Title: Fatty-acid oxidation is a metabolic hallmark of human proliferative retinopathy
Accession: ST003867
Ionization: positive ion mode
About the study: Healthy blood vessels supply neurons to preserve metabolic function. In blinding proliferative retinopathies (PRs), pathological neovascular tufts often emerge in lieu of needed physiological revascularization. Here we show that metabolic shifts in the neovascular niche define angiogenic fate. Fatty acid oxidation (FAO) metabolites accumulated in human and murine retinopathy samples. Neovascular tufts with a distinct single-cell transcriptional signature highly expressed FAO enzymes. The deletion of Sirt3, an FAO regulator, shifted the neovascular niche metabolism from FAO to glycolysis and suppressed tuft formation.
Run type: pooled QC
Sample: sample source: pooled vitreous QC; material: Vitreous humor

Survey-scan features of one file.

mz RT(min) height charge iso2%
184.986 5.89 6.3e5 - -
186.222 5.89 4.6e5 - -
213.983 5.89 4.1e5 - -
231.084 5.89 2.2e5 1 -
110.522 5.89 2.2e5 - -
133.927 5.89 2.2e5 - -
240.150 5.89 2.1e5 1 -
318.887 5.89 1.8e5 - -
209.102 5.89 1.7e5 - -
308.859 5.89 1.6e5 - -
99.014 5.89 1.5e5 - -
170.961 5.89 1.4e5 - -
230.191 5.89 1.3e5 - -
277.861 5.89 1.2e5 - -
184.064 5.89 1.2e5 - -
110.520 5.89 8.2e4 - -
170.093 5.90 3.2e5 - -
258.280 5.90 2.8e5 1 -
244.207 5.90 1.8e5 - -
364.122 5.90 1.3e5 - -
77.039 5.90 8.5e4 - -
372.244 5.91 2.8e5 1 -
358.229 5.91 2.4e5 1 -
242.285 5.91 2.4e5 1 -
214.095 5.91 1.4e5 - -
259.202 5.91 9.8e4 - -
344.213 5.91 9.7e4 - -
245.075 5.91 8.5e4 - -
619.166 5.91 8.3e4 - -
312.363 5.92 3.7e5 1 -
430.390 5.92 1.9e5 1 -
557.415 5.92 1.3e5 2 -
233.191 5.92 9.6e4 - -
200.238 5.93 3.3e5 1 -
272.259 5.93 2.8e5 1 -
282.050 5.93 8.4e4 - -
244.093 5.94 1.3e6 1 -
266.075 5.94 9.7e5 1 -
245.187 5.94 6.9e5 1 -
165.114 5.94 5.2e5 - -
487.180 5.94 2.1e5 - -
89.035 5.94 1.5e5 - -
318.301 5.94 1.0e5 - -
122.097 5.95 2.4e5 - -
125.987 5.95 2.2e5 - -
455.292 5.95 1.4e5 - -
252.244 5.95 1.1e5 - -
80.948 5.96 8.8e4 - -
371.228 5.96 3.1e5 - -
402.359 5.96 1.7e5 1 -
214.085 5.96 1.2e5 - -
388.255 5.97 1.6e6 1 2
340.260 5.97 2.1e5 1 -
212.119 5.97 1.0e5 - -
304.285 5.97 9.5e4 - -
159.969 5.98 1.0e6 - -
230.248 5.98 8.2e5 1 -
154.991 5.98 8.1e5 - -
180.990 5.98 7.6e5 - -
287.890 5.98 6.7e5 - -
111.020 5.98 6.2e5 - -
97.969 5.98 5.9e5 - -
139.988 5.98 5.9e5 - -
89.507 5.98 5.7e5 - -
139.964 5.98 5.5e5 - -
181.989 5.98 4.8e5 1 56
328.916 5.98 4.3e5 - -
186.981 5.98 4.3e5 - -
213.983 5.98 3.7e5 - -
140.962 5.98 3.5e5 - -
143.959 5.98 3.4e5 - -
97.515 5.98 2.7e5 - -
142.962 5.98 2.6e5 1 -
284.332 5.98 2.5e5 1 -
99.512 5.98 2.4e5 - -
109.023 5.98 2.4e5 - -
308.859 5.98 2.2e5 - -
141.984 5.98 2.0e5 - -
112.018 5.98 1.8e5 - -
170.961 5.98 1.6e5 - -
142.959 5.98 1.4e5 - -
109.522 5.98 1.3e5 - -
305.900 5.98 1.3e5 - -
98.014 5.98 1.3e5 - -
215.980 5.98 1.2e5 - -
145.955 5.98 9.7e4 - -
285.894 5.98 9.0e4 - -
137.000 5.98 8.7e4 - -
295.871 5.98 8.4e4 - -
226.013 5.98 8.3e4 - -
111.969 5.98 8.2e4 - -
354.933 5.98 8.0e4 - -
169.978 5.98 8.0e4 - -
231.171 5.99 1.6e6 1 -
113.964 5.99 1.6e6 - -
131.930 5.99 1.4e6 - -
133.927 5.99 3.7e5 - -
318.887 5.99 3.7e5 - -
277.861 5.99 2.6e5 - -
593.444 5.99 1.4e5 2 -
149.941 5.99 1.3e5 - -
320.884 5.99 1.1e5 - -
133.930 5.99 1.1e5 - -
142.991 5.99 1.0e5 - -
173.957 5.99 8.6e4 - -
288.290 6.00 3.5e5 1 -
329.187 6.00 1.9e5 1 -
152.043 6.01 1.5e5 - -
290.270 6.02 3.7e5 1 -
146.081 6.02 1.7e5 - -
185.104 6.02 1.1e5 - -
278.249 6.03 1.4e6 1 -
174.954 6.03 8.0e5 - -
230.141 6.03 5.7e5 - -
174.957 6.03 3.0e5 - -
224.012 6.03 2.5e5 - -
415.213 6.03 2.4e5 - -
494.813 6.03 1.5e5 - -
460.270 6.03 1.3e5 - -
158.962 6.03 1.3e5 - -
171.960 6.03 1.0e5 - -
128.951 6.03 1.0e5 - -
176.953 6.03 1.0e5 - -
328.893 6.03 1.0e5 - -
130.967 6.03 1.0e5 - -
339.208 6.03 7.5e5 1 -
342.265 6.04 5.5e5 1 -
274.275 6.04 3.4e5 1 -
214.095 6.04 1.4e5 - -
244.228 6.04 1.3e5 - -
217.155 6.05 1.3e6 1 -
311.156 6.05 3.9e5 1 -
173.081 6.05 9.6e4 - -
256.300 6.05 9.4e4 - -
200.201 6.06 1.6e5 - -
188.153 6.07 3.9e5 1 -
199.064 6.07 1.7e5 - -
579.428 6.07 1.4e5 2 -
294.244 6.07 1.3e5 - -
128.131 6.07 1.1e5 - -
355.369 6.07 8.0e4 - -
263.074 6.08 5.2e5 - -
221.046 6.08 2.5e5 - -
261.995 6.08 1.6e5 - -
261.972 6.08 9.2e4 - -
148.004 6.09 4.9e5 - -
108.012 6.09 4.4e5 - -
112.051 6.09 3.5e5 - -
127.022 6.09 1.2e5 - -
398.034 6.09 9.8e4 - -
451.954 6.09 9.2e4 - -
295.152 6.09 8.6e4 - -
220.968 6.09 7.1e5 1 8
258.109 6.09 2.4e5 - -
326.939 6.09 1.6e5 - -
304.957 6.09 1.3e5 - -
214.085 6.09 1.3e5 - -
251.037 6.09 1.1e5 - -
182.191 6.10 7.9e5 1 -
420.016 6.10 1.4e5 - -
429.972 6.10 1.3e5 - -
167.049 6.10 1.1e5 - -
251.076 6.10 8.5e4 - -
345.983 6.10 8.4e4 - -
280.091 6.11 2.0e5 - -
316.983 6.11 9.8e4 - -
327.207 6.11 8.1e4 - -
169.986 6.12 5.7e5 - -
345.182 6.12 2.0e5 - -
130.163 6.12 1.8e5 - -
364.122 6.12 1.7e5 - -
615.457 6.12 1.6e5 2 -
157.170 6.13 1.3e5 - -
467.138 6.13 1.1e5 - -
246.243 6.13 1.1e5 - -
179.064 6.13 8.6e4 - -
141.001 6.14 1.2e6 - -
325.172 6.14 4.9e5 1 -
327.338 6.14 1.5e5 - -
300.291 6.14 1.5e5 1 -
381.080 6.14 1.4e5 - -
214.085 6.14 1.1e5 - -
318.301 6.15 1.4e5 - -
230.212 6.16 9.3e4 - -
184.170 6.16 9.0e4 - -
231.144 6.16 8.6e4 - -
150.128 6.16 3.5e5 - -
413.267 6.16 1.3e5 1 -
187.079 6.16 1.0e5 - -
173.081 6.16 9.6e4 - -
96.045 6.17 7.7e5 1 -
184.986 6.17 5.0e5 - -
244.080 6.17 2.9e5 - -
215.140 6.17 1.2e5 - -
601.441 6.18 1.4e5 2 -
72.081 6.18 1.0e5 - -
208.988 6.18 7.9e4 - -
364.122 6.19 9.5e4 - -
275.009 6.19 8.2e4 - -
246.095 6.20 2.7e5 - -
299.307 6.20 2.0e5 1 -
244.228 6.20 9.7e4 - -
188.000 6.21 1.4e5 - -
326.233 6.21 1.0e5 - -
103.956 6.22 1.2e6 - -
121.966 6.22 6.8e5 - -
245.075 6.22 6.1e5 1 -
105.954 6.22 6.0e5 - -
150.059 6.22 5.8e5 1 -
123.965 6.22 3.3e5 - -
127.073 6.22 2.3e5 - -
189.124 6.22 1.8e5 - -
145.979 6.22 1.5e5 - -
214.086 6.22 1.2e5 - -
235.914 6.22 8.0e4 - -
369.385 6.23 1.4e6 1 3
86.060 6.23 8.7e5 - -
87.055 6.23 6.1e5 - -
187.145 6.23 2.2e5 - -
158.191 6.23 1.6e5 - -
214.096 6.23 1.3e5 - -
131.962 6.23 1.2e5 - -
167.013 6.23 1.4e5 - -
295.152 6.23 1.2e5 - -
130.967 6.23 8.2e4 - -
149.024 6.24 7.5e5 - -
184.986 6.24 6.3e5 1 -
158.962 6.24 1.1e5 - -
201.124 6.24 1.1e5 - -
494.813 6.24 1.0e5 - -
128.951 6.24 9.6e4 - -
171.993 6.24 9.4e4 - -
216.196 6.24 8.4e4 - -
327.207 6.25 2.0e5 1 -
267.171 6.25 1.6e5 - -
432.281 6.26 1.2e6 1 2
100.076 6.26 4.2e5 - -
637.470 6.26 1.1e5 2 -
415.255 6.26 9.6e4 - -
272.259 6.27 2.0e5 1 -
218.212 6.27 1.5e5 - -
295.202 6.27 9.5e4 - -
112.051 6.28 4.7e5 - -
134.033 6.28 2.7e5 - -
205.080 6.28 1.4e5 - -
262.092 6.28 1.2e5 - -
271.275 6.29 4.5e5 1 -
341.353 6.30 1.5e5 1 -
205.051 6.30 8.9e4 - -
255.117 6.30 5.9e5 1 -
86.096 6.30 1.0e5 - -
305.158 6.31 3.9e5 - -
157.134 6.31 1.2e5 - -
236.178 6.32 6.4e5 1 -
235.591 6.32 1.5e5 - -
623.454 6.32 1.4e5 2 -
234.774 6.32 9.4e4 - -
207.150 6.32 8.0e4 - -
173.081 6.34 8.7e4 - -
154.073 6.35 2.5e5 - -
505.219 6.37 3.9e5 1 -
217.108 6.37 6.2e5 - -
172.134 6.37 3.3e5 1 9
206.046 6.37 8.1e4 - -
80.948 6.38 1.3e5 - -
313.322 6.38 1.0e5 - -
659.483 6.38 8.5e4 2 -
184.064 6.38 8.4e4 - -
146.154 6.40 1.1e5 - -
148.112 6.40 1.0e5 - -
333.158 6.40 8.1e4 - -
122.033 6.41 7.2e5 - -
121.065 6.41 1.5e5 - -
100.051 6.43 1.1e6 1 -
293.085 6.43 1.3e5 - -
274.181 6.43 8.9e4 - -
214.086 6.43 8.5e4 - -
184.986 6.44 3.8e5 - -
131.930 6.44 1.2e5 - -
142.123 6.45 3.2e5 - -
645.468 6.45 1.2e5 2 -
217.107 6.46 5.7e5 - -
250.178 6.46 2.4e5 - -
165.114 6.47 5.5e5 - -
254.139 6.47 2.7e5 1 -
523.856 6.48 1.2e5 1 -
151.076 6.48 1.2e5 - -
257.177 6.48 9.5e4 - -
500.840 6.48 9.5e4 1 -
482.829 6.48 9.2e4 1 -
149.024 6.49 7.7e5 - -
285.291 6.49 2.5e5 1 -
157.084 6.49 9.9e4 - -
265.090 6.49 8.4e4 - -
150.092 6.50 2.0e5 - -
168.102 6.50 1.4e5 - -
114.066 6.50 1.2e6 - -
184.986 6.50 7.0e5 - -
385.380 6.50 5.8e5 1 -
268.091 6.50 5.6e5 1 -
287.889 6.50 4.2e5 - -
246.109 6.50 4.2e5 1 -
141.984 6.50 1.6e5 - -
184.145 6.50 1.3e5 - -
213.178 6.50 8.5e4 - -
227.176 6.51 1.6e6 2 -
136.048 6.51 1.6e6 - -
475.327 6.51 7.6e5 1 -
498.403 6.51 2.1e5 1 -
116.107 6.52 1.5e5 - -
476.308 6.53 6.7e5 1 -
217.015 6.53 3.3e5 - -
328.916 6.53 2.5e5 - -
219.013 6.53 1.5e5 - -
151.097 6.53 1.1e5 - -
89.507 6.53 1.1e5 - -
144.139 6.53 1.1e5 - -
129.959 6.53 8.1e4 - -
160.133 6.54 1.4e5 - -
100.112 6.55 1.0e6 1 -
156.139 6.55 3.0e5 - -
130.087 6.55 8.5e4 - -
138.092 6.56 3.3e5 - -
360.151 6.56 2.1e5 - -
83.086 6.56 1.6e5 - -
152.022 6.57 3.9e5 - -
358.311 6.57 1.8e5 - -
667.480 6.57 1.3e5 - -
392.289 6.57 1.3e5 - -
113.771 6.57 9.9e4 - -
137.045 6.57 5.7e5 - -
213.991 6.57 2.6e5 - -
255.018 6.57 2.0e5 - -
158.118 6.57 1.5e5 - -
358.813 6.57 1.5e5 - -
325.114 6.57 1.4e5 - -
113.060 6.57 1.4e5 - -
228.123 6.58 3.8e5 - -
114.660 6.58 3.7e5 - -
250.105 6.58 2.6e5 - -
177.075 6.58 2.0e5 - -
327.051 6.58 1.4e5 - -
77.039 6.58 1.1e5 - -
113.477 6.59 4.4e5 - -
146.154 6.59 2.8e5 - -
111.092 6.59 1.1e5 - -
284.186 6.60 1.4e6 1 -
357.348 6.60 2.2e5 - -
125.091 6.60 1.7e5 - -
427.390 6.60 1.1e5 - -
159.092 6.61 1.7e5 - -
219.013 6.61 1.6e5 - -
136.045 6.61 9.5e4 - -
157.134 6.61 9.5e4 - -
214.095 6.61 9.3e4 - -
249.062 6.62 5.1e5 1 -
217.108 6.62 5.1e5 - -
146.060 6.62 2.2e5 - -
173.081 6.62 1.3e5 - -
109.101 6.62 8.0e4 - -
305.023 6.62 8.0e4 - -
136.112 6.63 2.2e5 - -
113.060 6.63 1.5e5 - -
794.608 6.63 1.1e5 - -
144.081 6.63 8.3e4 - -
782.572 6.64 8.2e5 1 -
141.001 6.64 7.9e5 - -
224.012 6.64 1.3e5 - -
186.981 6.64 1.2e5 - -
142.962 6.64 9.9e4 - -
327.005 6.64 8.0e4 - -
215.093 6.64 1.4e6 - -
246.109 6.64 1.8e5 - -
227.080 6.64 1.2e5 - -
180.102 6.64 8.2e4 - -
217.108 6.65 5.1e5 - -
268.091 6.65 2.2e5 1 -
267.112 6.65 2.0e5 1 -
768.592 6.65 8.5e4 1 -
265.090 6.65 8.2e4 - -
113.964 6.66 3.4e5 - -
184.145 6.66 1.3e5 - -
786.603 6.67 9.2e5 1 -
784.588 6.67 5.7e5 1 -
214.096 6.67 8.3e4 - -
146.093 6.68 6.6e5 1 -
788.619 6.68 3.9e5 1 17
406.133 6.68 8.8e4 1 -
155.155 6.69 5.1e5 1 -
421.341 6.69 1.4e5 1 -
399.359 6.69 9.6e4 1 -
184.074 6.71 8.5e4 - -
758.571 6.71 1.5e6 1 -
780.553 6.71 1.3e5 1 -
84.508 6.71 1.2e5 - -
102.074 6.71 9.1e4 - -
276.160 6.72 3.5e5 1 -
172.957 6.72 1.6e5 - -
103.956 6.72 1.2e5 - -
121.966 6.72 8.9e4 - -
